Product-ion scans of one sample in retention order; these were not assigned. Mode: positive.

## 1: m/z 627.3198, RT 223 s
97.0727 : 272
98.9873 : 272
135.0753 : 136
149.0924 : 136
150.1221 : 136
155.0206 : 409
167.9079 : 136
171.1246 : 136
173.1344 : 136
177.0114 : 136
178.0375 : 136
187.1542 : 136
193.2125 : 136
201.2410 : 136
215.1539 : 136
220.9291 : 136
222.9201 : 136
223.1300 : 136
227.1830 : 136
269.2425 : 409
293.2391 : 720
311.2439 : 999
315.2460 : 272
367.3310 : 824
385.2847 : 409
567.0435 : 272
609.2967 : 272
627.3248 : 409

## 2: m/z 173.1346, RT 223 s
41.0397 : 82
42.0360 : 670
42.9162 : 41
43.0553 : 82
44.0486 : 293
44.9608 : 41
55.0208 : 41
59.0631 : 82
68.0497 : 41
69.0714 : 165
70.0678 : 41
71.0618 : 266
72.0831 : 82
73.0661 : 165
78.0980 : 41
83.0001 : 41
85.0782 : 82
86.1001 : 999
94.0190 : 41
97.0685 : 82
101.0195 : 41
104.0462 : 41
109.0609 : 41
111.0069 : 82
118.0691 : 82
127.1271 : 206
150.0842 : 82
173.1381 : 82

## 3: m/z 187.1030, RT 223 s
41.0280 : 165
43.0184 : 165
55.0552 : 494
56.9683 : 823
63.9424 : 165
69.0714 : 165
81.0514 : 165
82.0401 : 165
83.0910 : 165
84.0984 : 165
85.0289 : 999
86.1001 : 165
88.0277 : 165
98.0165 : 329
98.9817 : 165
100.9898 : 329
108.0564 : 165
121.9021 : 141
123.1092 : 141
123.9089 : 141
124.0528 : 165
126.0156 : 141
127.0700 : 141
128.0573 : 165
130.8797 : 141
131.1145 : 141
132.1481 : 141
170.0728 : 165

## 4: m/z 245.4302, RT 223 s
57.0712 : 50
85.0302 : 999

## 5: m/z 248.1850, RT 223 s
57.0723 : 55
60.0805 : 75
85.0302 : 999
86.0336 : 364
87.0350 : 469

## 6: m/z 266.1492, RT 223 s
85.0302 : 999
105.0363 : 85
134.0369 : 105

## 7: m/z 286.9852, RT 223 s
60.0849 : 129
84.0507 : 65
85.0289 : 808
88.9545 : 65
98.9789 : 129
101.0477 : 65
105.0363 : 129
112.9296 : 65
123.0577 : 65
129.0772 : 65
129.9889 : 65
134.0369 : 129
136.0620 : 129
144.1069 : 65
147.9603 : 65
152.0568 : 65
154.9437 : 323
172.9550 : 194
175.0034 : 65
176.1020 : 65
182.0389 : 65
182.9445 : 65
196.9478 : 258
198.9687 : 381
214.9561 : 999
216.9697 : 129
232.9748 : 129
242.2134 : 129

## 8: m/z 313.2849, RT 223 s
41.0415 : 500
43.0572 : 500
57.0330 : 500
71.0867 : 999
85.1067 : 500
89.0592 : 500
98.9761 : 500
109.1020 : 500
125.0362 : 500
136.0620 : 500
137.0490 : 999
154.9279 : 500
168.9749 : 500
198.9687 : 999
199.9790 : 500
201.1214 : 500
205.8485 : 428
207.8941 : 428
208.9247 : 428
210.8671 : 428
211.7599 : 428
212.9785 : 428
214.9561 : 999
215.7893 : 428
233.1185 : 500
248.7397 : 500
254.0944 : 500
270.3020 : 500

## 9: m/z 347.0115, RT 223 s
50.9199 : 91
54.0070 : 91
98.9901 : 91
100.9926 : 91
112.0547 : 91
138.0248 : 182
156.9514 : 363
158.0979 : 182
168.0172 : 91
175.9454 : 91
183.1480 : 91
184.9497 : 703
191.9351 : 91
195.9925 : 91
196.9478 : 91
198.9647 : 182
200.0505 : 91
202.9652 : 91
211.9563 : 272
214.9622 : 454
220.9354 : 91
227.1237 : 91
229.9771 : 91
238.9655 : 272
244.9662 : 91
254.9621 : 182
256.9745 : 999
264.9543 : 91

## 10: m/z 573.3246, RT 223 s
73.0769 : 191
113.9955 : 191
120.9853 : 191
127.8666 : 191
141.8919 : 191
156.9496 : 191
184.9535 : 191
192.8825 : 191
205.9997 : 191
220.8957 : 191
257.2562 : 191
262.9884 : 191
272.2672 : 381
289.9274 : 191
302.9567 : 191
307.0482 : 191
312.2762 : 381
313.2828 : 999
314.2263 : 191
316.7424 : 191
334.1046 : 191
391.2079 : 191
400.6596 : 191
441.0338 : 191
451.1197 : 191
452.9782 : 191
481.9966 : 191
510.0447 : 191

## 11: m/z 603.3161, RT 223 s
44.0561 : 333
69.0703 : 333
98.9859 : 333
155.0101 : 333
173.0308 : 333
175.1503 : 333
189.1648 : 333
203.1895 : 333
234.0550 : 333
243.0497 : 333
269.2402 : 999
270.2835 : 333
287.2535 : 666
299.0555 : 333
313.2927 : 666
317.0777 : 333
337.3801 : 333
341.3282 : 333
342.3182 : 333
343.3226 : 666
361.2929 : 333
373.1014 : 333
380.8178 : 333
441.2464 : 333
452.9962 : 333
481.0129 : 333
494.4142 : 333
494.7861 : 333

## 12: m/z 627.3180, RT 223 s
98.9845 : 500
133.0673 : 500
155.0084 : 500
183.1270 : 500
199.8598 : 500
213.1816 : 500
241.9991 : 500
269.2402 : 500
287.2416 : 999
293.2415 : 500
310.9886 : 500
311.2389 : 999
314.1689 : 500
315.3733 : 500
361.2769 : 500
367.3418 : 999
385.2985 : 500
430.3795 : 500
435.9720 : 428
436.9762 : 428
476.9805 : 500
504.9696 : 500
513.8956 : 500
518.4326 : 500
538.4032 : 500
539.7181 : 500
567.0268 : 500
603.3066 : 500

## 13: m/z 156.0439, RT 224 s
43.9414 : 80
44.9298 : 80
45.0485 : 80
50.9280 : 80
56.0534 : 80
56.9673 : 93
60.9683 : 80
65.0383 : 93
66.0349 : 93
68.0266 : 80
69.0516 : 93
72.9364 : 93
81.0490 : 93
82.0567 : 187
83.0629 : 280
91.0544 : 467
92.0629 : 93
93.0499 : 187
95.0658 : 93
97.0838 : 93
104.0520 : 280
110.0746 : 374
117.0619 : 187
118.0676 : 999
119.0807 : 374
120.0827 : 93
121.0858 : 93
136.9899 : 93

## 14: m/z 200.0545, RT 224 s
91.0557 : 120
98.9790 : 167
118.0692 : 495
119.0776 : 589
154.0476 : 999

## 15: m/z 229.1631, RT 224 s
56.9662 : 83
69.0668 : 56
70.0678 : 351
86.0988 : 623
91.0584 : 111
98.9790 : 542
100.9941 : 83
116.0757 : 288
116.9950 : 56
118.0676 : 431
119.0792 : 999
141.0178 : 83
146.9211 : 83
154.0494 : 804
183.0929 : 139

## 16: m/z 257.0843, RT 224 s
44.9062 : 51
48.0279 : 44
54.9478 : 44
55.9609 : 44
56.9683 : 51
70.0549 : 51
71.9544 : 51
83.0347 : 51
86.0988 : 102
98.9790 : 999
100.9941 : 51
107.9397 : 51
112.9282 : 102
115.0091 : 51
118.0692 : 51
121.1523 : 51
138.9377 : 51
140.9210 : 102
141.0495 : 51
153.0550 : 51
154.9420 : 152
156.9603 : 51
167.0513 : 51
179.0479 : 51
184.9517 : 102
196.9539 : 51
214.9562 : 51
224.0695 : 51

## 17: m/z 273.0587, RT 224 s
48.0045 : 428
49.0137 : 428
71.0666 : 500
98.9790 : 500
125.0960 : 500
134.0711 : 999
146.9518 : 500
149.0667 : 500
152.0725 : 999
162.0685 : 500
167.0732 : 500
176.0890 : 500
179.8197 : 428
184.0145 : 428
184.1346 : 428
185.0243 : 428
188.0436 : 428
189.0277 : 428
190.1636 : 428
190.8580 : 428
191.1028 : 428
193.1032 : 428
193.2204 : 428
196.0142 : 500
213.9909 : 500
222.0880 : 500
243.0016 : 500
257.0490 : 500

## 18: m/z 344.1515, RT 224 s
88.0423 : 527
89.0619 : 176
98.9748 : 999
100.8882 : 176
112.0533 : 176
136.0572 : 176
140.9577 : 351
152.0760 : 351
153.0724 : 176
156.8459 : 176
161.9558 : 176
164.0191 : 176
171.0107 : 176
172.9533 : 176
174.9960 : 176
182.9978 : 527
194.9865 : 176
198.9827 : 351
212.9950 : 176
219.2071 : 176
222.9853 : 176
225.0466 : 150
226.9544 : 176
238.0497 : 176
239.9943 : 176
242.9863 : 351
285.0688 : 176
327.0855 : 351

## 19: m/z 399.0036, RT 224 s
70.0690 : 81
71.0855 : 81
97.0990 : 81
98.9957 : 81
129.0533 : 81
136.0654 : 81
155.0907 : 81
156.9497 : 81
183.1557 : 81
184.9517 : 162
198.9688 : 324
211.0040 : 162
226.9650 : 405
236.9408 : 162
238.0020 : 81
238.9591 : 81
244.9773 : 526
250.0893 : 162
254.9645 : 162
256.1328 : 162
256.9859 : 162
266.9576 : 324
308.9697 : 162
317.0002 : 999
326.9788 : 162
335.0045 : 162
338.9904 : 324
340.9286 : 243

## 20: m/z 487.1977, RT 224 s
112.0533 : 999
244.1004 : 76

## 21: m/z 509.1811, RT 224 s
112.0533 : 469
134.0353 : 148
244.1004 : 45
266.0858 : 999

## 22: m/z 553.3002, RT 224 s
49.0156 : 119
81.0502 : 119
98.9887 : 356
109.0302 : 237
112.0562 : 237
134.0321 : 237
155.0190 : 593
237.2242 : 356
266.0812 : 999
284.7130 : 119
299.0630 : 119
311.2664 : 691
317.0703 : 237
331.0319 : 119
348.0679 : 119
367.0053 : 102
377.3129 : 102
380.1628 : 102
382.7209 : 102
385.9942 : 102
399.3022 : 119
433.0077 : 119
449.2235 : 119
450.2905 : 119
492.9312 : 119
494.7457 : 119
501.7065 : 119
535.2905 : 237

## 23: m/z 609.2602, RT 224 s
112.0562 : 123
112.9252 : 41
133.0917 : 41
168.0100 : 41
197.1433 : 41
280.9786 : 82
292.8375 : 41
298.9998 : 82
311.2639 : 82
367.3419 : 41
390.9190 : 35
392.4348 : 35
429.1997 : 164
445.1431 : 35
447.1825 : 41
453.1969 : 35
454.7869 : 35
456.1666 : 35
456.8152 : 35
459.0196 : 82
465.2098 : 123
488.9454 : 41
535.2092 : 41
542.6249 : 41
588.2686 : 41
598.9172 : 41
604.3706 : 41
609.2623 : 999

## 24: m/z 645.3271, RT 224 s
122.9035 : 135
127.9874 : 135
149.0719 : 135
155.0155 : 135
293.2032 : 135
360.3214 : 116
362.9458 : 116
365.3541 : 116
368.0777 : 116
368.3500 : 271
371.9543 : 116
373.3677 : 116
385.2959 : 135
385.7705 : 116
429.1852 : 271
431.8095 : 116
453.0533 : 116
454.2206 : 116
459.1099 : 116
460.9335 : 116
465.2522 : 135
465.7283 : 116
468.1638 : 116
513.1506 : 135
583.9986 : 135
607.0581 : 135
609.2589 : 999
643.3433 : 135

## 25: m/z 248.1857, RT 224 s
60.0806 : 98
85.0303 : 999
86.0323 : 528
87.0351 : 627
112.0547 : 903

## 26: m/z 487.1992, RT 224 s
112.0547 : 999
244.1026 : 71

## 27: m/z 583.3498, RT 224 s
97.1018 : 70
109.0302 : 52
134.0386 : 54
155.0137 : 899
266.0880 : 227
267.2769 : 208
317.0703 : 160
341.3206 : 999
421.2910 : 173
429.3366 : 73
565.3283 : 93

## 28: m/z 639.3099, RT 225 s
98.9873 : 35
112.0533 : 126
155.0120 : 53
156.0917 : 18
166.1951 : 18
168.9951 : 18
170.0692 : 18
172.9514 : 18
205.9050 : 35
227.7809 : 18
228.1968 : 18
230.2053 : 18
253.2216 : 18
254.2043 : 18
269.2334 : 35
270.2444 : 35
317.0728 : 35
341.3232 : 88
361.2770 : 35
362.2902 : 119
421.2708 : 35
426.8766 : 35
429.3366 : 53
459.2334 : 70
519.0251 : 35
630.6347 : 35
637.3510 : 35
639.3110 : 999

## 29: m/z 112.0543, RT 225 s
40.0206 : 47
42.0369 : 86
52.0199 : 78
67.0299 : 201
68.0161 : 301
69.0480 : 179
70.0407 : 47
94.0435 : 269
95.0273 : 999
112.0561 : 205

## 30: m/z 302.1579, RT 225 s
59.0620 : 999
112.0531 : 636

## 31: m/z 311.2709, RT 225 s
43.0562 : 266
55.0562 : 400
57.0362 : 533
59.0630 : 698
67.0586 : 266
69.0726 : 881
70.0666 : 133
71.0867 : 400
79.0559 : 266
81.0729 : 400
83.0859 : 999
85.1027 : 133
93.0688 : 266
95.0890 : 666
97.1072 : 400
98.9789 : 266
107.0871 : 266
109.1020 : 266
111.1223 : 266
112.0531 : 666
121.1043 : 400
135.1226 : 266
149.1318 : 266
179.1380 : 266
210.9834 : 266
219.2194 : 266
294.0650 : 266
311.2685 : 266

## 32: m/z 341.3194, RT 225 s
43.0553 : 115
46.0672 : 229
57.0712 : 999
67.0563 : 115
69.0726 : 115
71.0855 : 229
73.0780 : 229
81.0729 : 229
85.1002 : 229
95.0876 : 344
98.9733 : 115
99.1159 : 115
103.0794 : 115
109.1005 : 229
112.0591 : 115
113.9864 : 115
121.1012 : 115
135.1275 : 115
169.9664 : 115
183.1764 : 115
195.1963 : 115
196.9576 : 115
203.0231 : 115
209.9985 : 115
214.9621 : 459
218.0246 : 115
219.0155 : 115
240.9966 : 229

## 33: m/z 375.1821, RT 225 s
95.0615 : 235
115.9348 : 118
134.9969 : 118
138.1667 : 118
147.0556 : 118
148.9516 : 118
150.0565 : 235
165.0681 : 118
167.1148 : 118
181.1033 : 118
184.9630 : 118
187.0887 : 118
209.0993 : 235
209.2660 : 118
210.9650 : 118
211.1018 : 118
213.1260 : 118
225.1223 : 235
226.1208 : 353
226.9627 : 235
244.9704 : 235
256.9744 : 235
273.7788 : 235
312.1518 : 235
340.1425 : 353
357.1720 : 470
358.1581 : 353
375.1808 : 999

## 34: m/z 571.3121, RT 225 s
112.0546 : 63
311.2710 : 999
328.2299 : 63
450.9971 : 63
481.0034 : 94

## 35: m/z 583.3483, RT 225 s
97.1058 : 49
98.9844 : 49
155.0171 : 822
267.2743 : 248
311.2685 : 65
317.0725 : 147
341.3176 : 999
411.3177 : 49
421.2876 : 127
429.3362 : 152
565.3478 : 82

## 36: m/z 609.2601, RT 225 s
109.1005 : 98
112.0576 : 98
155.0188 : 394
178.9462 : 197
226.8018 : 98
243.0364 : 98
267.2789 : 295
280.9877 : 197
300.2133 : 197
317.0800 : 197
323.0387 : 98
341.3176 : 999
373.0307 : 98
399.2541 : 98
411.3262 : 98
421.2992 : 295
429.0013 : 98
429.1964 : 295
429.3391 : 295
447.1820 : 98
459.0010 : 98
465.2063 : 197
477.0079 : 98
488.9511 : 197
518.9509 : 197
519.0565 : 98
537.5130 : 98
609.2513 : 819

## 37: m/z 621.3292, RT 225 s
137.1115 : 333
173.0270 : 333
199.1649 : 333
200.2492 : 333
207.7542 : 333
209.7888 : 333
224.7724 : 333
229.0891 : 333
239.0153 : 333
265.0091 : 666
269.2377 : 333
273.0305 : 333
287.2462 : 333
324.1536 : 333
342.3154 : 333
344.3074 : 333
361.2953 : 999
366.8650 : 333
367.6595 : 333
374.3184 : 333
397.4393 : 333
437.2110 : 333
441.2579 : 666
444.8936 : 333
459.2509 : 333
480.0545 : 333
490.1545 : 333
609.2617 : 666

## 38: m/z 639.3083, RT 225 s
94.0326 : 29
112.0516 : 115
232.9468 : 29
244.0980 : 115
253.9487 : 29
280.9736 : 29
311.2635 : 58
357.4058 : 29
361.0363 : 29
362.2978 : 29
367.2958 : 29
367.6622 : 29
373.0171 : 58
418.3879 : 29
444.7128 : 29
447.0304 : 29
453.6632 : 29
459.0522 : 29
459.2419 : 58
469.4931 : 29
477.2381 : 29
519.0213 : 29
533.0942 : 29
540.1195 : 29
553.7360 : 29
565.2509 : 29
621.3303 : 86
639.2996 : 999

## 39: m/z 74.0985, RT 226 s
43.9190 : 428
44.3129 : 500
47.9957 : 428
49.2283 : 500
50.5335 : 500
51.9854 : 428
52.9157 : 428
53.0159 : 428
53.9987 : 428
55.9230 : 428
56.0492 : 428
57.0447 : 428
57.6556 : 428
58.0682 : 428
59.0382 : 500
59.6412 : 428
60.0467 : 999
62.6321 : 428
62.8436 : 428
63.2162 : 428
63.5429 : 428
63.9334 : 428
64.5552 : 428
64.7993 : 428
65.0088 : 428
65.8785 : 428
70.9552 : 500
74.0979 : 999

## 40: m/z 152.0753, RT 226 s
41.9067 : 75
42.0369 : 64
43.0304 : 149
59.9477 : 64
60.9990 : 64
62.8848 : 64
63.9031 : 64
65.0416 : 64
66.9816 : 64
79.0559 : 149
81.0046 : 75
82.0438 : 75
92.0548 : 75
95.0369 : 75
106.0686 : 545
107.0769 : 999
108.0827 : 149
109.0565 : 149
110.0376 : 298
114.8975 : 64
117.0572 : 75
118.9319 : 64
121.0950 : 64
122.8660 : 64
124.0825 : 75
134.0677 : 298
135.0410 : 298
152.0741 : 298

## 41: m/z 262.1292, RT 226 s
46.0634 : 250
59.0598 : 250
74.0520 : 250
75.0567 : 250
80.9300 : 250
84.0017 : 250
85.0457 : 250
98.0499 : 250
98.9789 : 250
102.9738 : 500
110.0405 : 250
117.0542 : 250
118.0736 : 250
130.0721 : 500
132.0882 : 749
134.0954 : 250
137.1131 : 250
138.9508 : 250
142.0358 : 749
144.0883 : 749
146.0603 : 999
152.0775 : 250
153.0618 : 250
159.1013 : 749
159.8183 : 250
170.0727 : 250
188.0838 : 500
189.0256 : 500

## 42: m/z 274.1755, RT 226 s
43.0562 : 53
44.0551 : 53
59.0587 : 53
60.0816 : 159
71.0523 : 159
72.0795 : 53
72.9615 : 53
74.0338 : 53
77.0248 : 53
85.0302 : 999
98.9607 : 53
103.0280 : 53
113.0566 : 53
130.0305 : 53
131.0710 : 53
137.0983 : 53
142.0325 : 53
144.0967 : 53
145.9380 : 53
153.0826 : 53
154.1015 : 53
161.1393 : 53
167.0821 : 53
169.9609 : 53
174.1046 : 53
177.0955 : 53
180.9842 : 53
224.9452 : 106

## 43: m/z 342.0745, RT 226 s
61.0067 : 68
71.9531 : 68
74.9314 : 68
85.0315 : 68
86.0987 : 68
98.9789 : 340
99.0977 : 68
103.8527 : 68
106.1279 : 136
110.1098 : 68
112.0561 : 340
114.0645 : 68
116.0695 : 136
121.9967 : 68
150.0032 : 739
168.0153 : 136
180.0986 : 136
182.9862 : 204
183.9761 : 136
192.0148 : 136
206.0520 : 136
210.0250 : 999
210.9834 : 340
222.0291 : 204
224.0440 : 136
228.9976 : 136
240.9987 : 204
259.0014 : 136

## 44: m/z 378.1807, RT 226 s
47.0357 : 250
52.0158 : 250
59.0598 : 250
71.8780 : 250
120.0810 : 999
130.0577 : 250
135.0818 : 250
150.0015 : 250
153.1053 : 250
161.1143 : 250
173.0400 : 250
179.1211 : 250
186.8716 : 250
201.1153 : 250
210.0332 : 250
213.1301 : 250
225.7997 : 250
228.0289 : 250
228.9636 : 250
229.1125 : 250
235.0751 : 250
237.2521 : 250
241.7761 : 250
249.1343 : 500
256.9834 : 250
257.9778 : 250
266.0855 : 500
318.1645 : 500

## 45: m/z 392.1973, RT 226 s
47.0068 : 132
58.0479 : 132
70.0666 : 132
71.0878 : 132
91.0583 : 132
93.1122 : 132
112.0561 : 264
112.8669 : 132
116.0740 : 659
133.9994 : 132
136.0784 : 999
140.9642 : 132
149.0288 : 396
150.0342 : 264
153.0809 : 132
156.9513 : 132
158.9135 : 132
182.9977 : 132
184.9515 : 264
201.9952 : 132
202.9590 : 396
206.1388 : 132
213.8756 : 132
218.9448 : 132
223.1718 : 132
225.8187 : 132
226.9500 : 132
228.9594 : 132

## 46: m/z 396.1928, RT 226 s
120.0857 : 999
249.1343 : 72
267.1411 : 59

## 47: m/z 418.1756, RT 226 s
44.0486 : 64
59.0555 : 64
61.0133 : 64
69.0539 : 64
72.0807 : 64
95.0177 : 64
97.1183 : 64
101.1155 : 64
103.0508 : 64
120.0857 : 193
134.0629 : 64
152.9592 : 64
155.8493 : 64
174.0490 : 129
175.1279 : 129
184.9515 : 129
226.9563 : 257
244.9704 : 129
253.1073 : 129
256.9721 : 129
271.1181 : 193
299.1185 : 129
317.0024 : 421
317.1175 : 999
356.1794 : 193
376.9305 : 129
400.1644 : 257
418.1809 : 458

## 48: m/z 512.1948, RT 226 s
77.8931 : 69
81.9395 : 69
98.0554 : 69
109.9521 : 69
112.0531 : 999
134.0368 : 69
137.0473 : 139
200.8423 : 69
230.9498 : 69
244.1067 : 208
250.9543 : 69
261.1205 : 69
267.0859 : 139
268.0883 : 69
269.0948 : 69
285.9353 : 139
294.2433 : 69
307.0849 : 69
315.1635 : 69
317.0099 : 69
317.1200 : 139
319.0425 : 69
327.2961 : 69
400.1560 : 69
409.8909 : 139
410.9928 : 69
418.1694 : 139
421.4434 : 69

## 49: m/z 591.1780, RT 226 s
60.0206 : 71
88.8948 : 71
90.9269 : 143
101.0689 : 71
112.0531 : 999
155.8809 : 71
200.2572 : 71
244.1089 : 143
254.8678 : 71
255.0248 : 71
265.9411 : 71
266.0786 : 71
298.0476 : 71
312.2661 : 71
341.4189 : 71
348.0780 : 143
348.9675 : 71
355.2702 : 71
403.4802 : 71
414.0155 : 71
425.9736 : 71
427.7971 : 71
428.1808 : 71
454.4059 : 71
458.9649 : 71
469.2587 : 71
475.9373 : 71
491.9701 : 71

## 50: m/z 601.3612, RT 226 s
155.0171 : 93
267.2720 : 56
339.3110 : 56
341.3150 : 999
421.2934 : 111
565.3377 : 74
566.3440 : 56

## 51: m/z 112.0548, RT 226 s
40.0179 : 51
42.0332 : 68
43.0313 : 86
52.0199 : 92
67.0311 : 253
68.0161 : 132
69.0469 : 174
94.0435 : 227
95.0273 : 999
112.0577 : 310

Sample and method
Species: Homo sapiens
Mass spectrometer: ABI Sciex 6600 TripleTOF
Preparation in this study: Cells extracted with acetonitrile:methanol:water 2:2:1 with labeled internal standards, homogenized, sonicated, dried, reconstituted in 50% acetonitrile; HILIC (BEH Amide) UPLC with TripleTOF 6600 IDA, positive mode.
Genotype: YEATS7 knockdown
Strain: MCF-7
Material: breast cancer cells
Sample: sample source: MCF-7 cell; chromatography: Reversed phase; ACQUITY UPLC BEH Amide (100 x 2.1mm,1.7um)
Study: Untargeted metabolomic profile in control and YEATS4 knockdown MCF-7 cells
